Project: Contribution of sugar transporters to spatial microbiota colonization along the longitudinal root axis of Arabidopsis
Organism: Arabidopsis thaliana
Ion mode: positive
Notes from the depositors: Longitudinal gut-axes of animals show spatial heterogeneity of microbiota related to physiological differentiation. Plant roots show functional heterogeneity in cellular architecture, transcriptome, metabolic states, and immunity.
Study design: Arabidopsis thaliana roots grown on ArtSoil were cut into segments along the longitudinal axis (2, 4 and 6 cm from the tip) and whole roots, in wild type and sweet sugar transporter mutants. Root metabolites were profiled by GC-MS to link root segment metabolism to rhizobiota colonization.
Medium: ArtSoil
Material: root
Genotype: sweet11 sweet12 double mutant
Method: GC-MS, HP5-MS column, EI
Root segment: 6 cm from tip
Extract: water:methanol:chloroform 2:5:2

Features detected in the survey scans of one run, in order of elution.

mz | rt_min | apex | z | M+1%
173.1 | 8.64 | 5.2e3 | - | -
99.0 | 8.64 | 3.1e3 | - | -
82.0 | 8.64 | 1.5e3 | - | -
101.0 | 8.65 | 6.7e3 | - | -
126.0 | 8.65 | 6.4e3 | - | -
217.1 | 8.65 | 5.6e3 | - | -
84.1 | 8.65 | 3.8e3 | - | -
83.0 | 8.65 | 2.1e3 | - | -
294.1 | 8.65 | 1.5e3 | - | -
171.0 | 8.65 | 1.5e3 | - | -
203.1 | 8.65 | 1.0e4 | - | -
104.0 | 8.65 | 9.6e3 | - | -
373.1 | 8.65 | 5.9e3 | 1 | 39
293.1 | 8.65 | 3.6e3 | - | -
359.0 | 8.65 | 2.0e3 | 1 | 25
162.0 | 8.65 | 1.9e3 | - | -
112.0 | 8.65 | 1.7e3 | - | -
174.0 | 8.65 | 1.5e3 | - | -
89.0 | 8.65 | 1.0e4 | - | -
145.0 | 8.65 | 9.4e3 | - | -
120.0 | 8.65 | 9.2e3 | - | -
175.0 | 8.65 | 8.4e3 | - | -
70.0 | 8.65 | 7.4e3 | - | -
176.0 | 8.65 | 6.5e3 | - | -
113.0 | 8.65 | 6.1e3 | - | -
287.0 | 8.65 | 6.1e3 | 1 | 17
89.8 | 8.65 | 4.7e3 | - | -
138.9 | 8.65 | 4.3e3 | - | -
105.9 | 8.65 | 4.2e3 | - | -
88.0 | 8.65 | 3.1e3 | - | -
252.0 | 8.65 | 2.3e3 | - | -
97.0 | 8.65 | 2.2e3 | - | -
311.0 | 8.65 | 2.0e3 | - | -
281.0 | 8.65 | 1.9e3 | - | -
81.0 | 8.65 | 1.6e3 | - | -
187.0 | 8.65 | 1.3e3 | - | -
297.1 | 8.66 | 6.4e3 | - | -
161.0 | 8.66 | 5.6e3 | - | -
91.0 | 8.66 | 5.3e3 | - | -
387.1 | 8.66 | 4.2e3 | 1 | 38
